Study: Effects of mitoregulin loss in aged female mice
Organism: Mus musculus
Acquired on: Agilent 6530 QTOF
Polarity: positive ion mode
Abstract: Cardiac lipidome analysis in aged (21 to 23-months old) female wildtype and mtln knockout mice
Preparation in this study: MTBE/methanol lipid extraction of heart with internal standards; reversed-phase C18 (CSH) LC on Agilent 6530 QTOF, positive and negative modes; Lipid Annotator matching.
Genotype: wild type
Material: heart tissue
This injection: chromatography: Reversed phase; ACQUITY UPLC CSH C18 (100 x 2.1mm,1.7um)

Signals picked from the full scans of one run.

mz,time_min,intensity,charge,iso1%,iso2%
868.680,9.66,2.8e3,1,53,25
1261.102,9.66,2.3e3,-,-,-
796.590,9.66,1.9e3,1,41,-
708.653,9.66,1.7e3,-,-,-
774.604,9.67,5.3e3,1,51,-
816.690,9.68,7.2e3,-,-,-
1237.102,9.68,6.4e3,1,87,44
832.660,9.69,5.5e3,1,54,-
632.538,9.69,4.9e3,1,52,-
810.639,9.69,3.7e3,-,-,-
1210.137,9.69,3.2e3,1,97,49
837.665,9.69,2.0e3,1,76,-
681.687,9.70,1.4e4,1,48,14
576.571,9.70,6.2e3,1,41,22
811.656,9.70,3.0e3,1,51,-
600.587,9.70,2.7e3,1,48,-
806.626,9.72,1.2e4,1,53,20
695.703,9.72,8.9e3,1,56,16
790.679,9.72,5.8e3,-,-,-
791.671,9.72,2.1e3,-,-,-
853.481,9.73,7.6e3,1,61,20
784.663,9.73,6.6e3,1,45,-
397.201,9.73,3.1e3,1,25,-
667.670,9.73,2.5e3,-,-,-
653.653,9.73,1.9e3,1,49,-
625.425,9.73,1.7e3,3,103,-
644.532,9.75,1.3e4,1,23,-
659.502,9.75,1.2e4,1,44,20
391.285,9.75,3.0e3,-,-,-
263.130,9.75,1.8e3,-,-,-
664.588,9.76,7.3e3,1,43,22
529.460,9.78,5.8e3,1,39,12
502.321,9.78,1.9e3,1,32,-
646.613,9.79,1.8e4,1,50,13
669.589,9.79,1.1e4,-,-,-
733.717,9.79,1.0e4,1,52,16
747.733,9.79,6.5e3,1,52,16
684.565,9.79,4.5e3,-,-,-
628.602,9.79,2.7e3,1,51,29
668.596,9.80,2.2e4,-,-,-
827.698,9.80,5.5e3,1,60,24
1289.164,9.80,4.3e3,-,-,-
684.570,9.80,4.2e3,-,-,-
734.474,9.80,2.2e3,-,-,-
709.705,9.80,1.9e3,-,-,-
707.703,9.81,1.4e4,-,-,-
526.886,9.81,1.1e4,2,71,-
1052.762,9.81,8.2e3,1,73,56
721.718,9.81,8.2e3,1,53,17
602.584,9.81,4.7e3,1,46,-
1263.155,9.81,4.4e3,-,-,-
810.606,9.81,4.0e3,1,61,-
1288.183,9.81,3.2e3,-,-,-
833.703,9.81,2.9e3,-,-,-
626.606,9.81,1.9e3,1,57,-
719.704,9.81,1.8e3,-,-,-
856.587,9.81,1.6e3,-,-,-
658.553,9.82,6.0e3,-,-,-
1262.167,9.82,3.6e3,-,-,-
891.654,9.82,3.2e3,1,76,-
808.592,9.82,2.3e3,-,-,-
808.685,9.82,2.0e3,-,-,-
658.557,9.84,6.0e3,-,-,-
839.644,9.84,2.9e3,1,66,-
830.654,9.84,2.6e3,1,65,-
909.698,9.84,1.8e3,1,77,-
876.682,9.84,1.7e3,1,49,41
732.469,9.85,1.2e4,1,50,-
746.609,9.86,6.3e3,1,57,25
388.255,9.86,1.9e3,-,-,-
767.538,9.87,4.2e3,1,66,-
242.284,9.89,2.6e3,1,29,-
100.112,9.91,1.9e3,-,-,-
776.653,9.95,1.1e4,1,50,17
669.546,9.95,7.5e3,1,49,-
664.588,9.95,4.2e3,1,54,-
685.514,9.95,3.5e3,1,57,-
685.437,9.98,2.4e3,-,-,-
631.554,9.99,4.0e3,-,-,-
638.657,9.99,3.4e3,1,46,-
666.685,10.00,3.4e3,1,50,26
1208.169,10.00,2.0e3,1,72,33
668.476,10.02,6.0e3,2,82,-
669.978,10.02,2.4e3,-,-,-
445.984,10.02,1.8e3,3,53,-
632.558,10.02,1.7e3,-,-,-
225.209,10.05,6.4e3,-,-,-
413.267,10.05,1.9e3,-,-,-
187.060,10.05,1.9e3,-,-,-
261.131,10.06,7.1e3,-,-,-
217.104,10.06,6.2e3,-,-,-
677.550,10.08,2.2e3,1,47,-
331.161,10.10,6.8e3,-,-,-
239.223,10.10,5.0e3,1,19,37
317.145,10.11,1.2e4,-,-,-
211.193,10.11,3.1e3,1,20,41
305.157,10.11,2.4e3,1,19,-
758.596,10.11,2.1e3,1,55,-
630.581,10.12,8.8e3,1,45,-
608.598,10.12,4.8e3,1,45,14
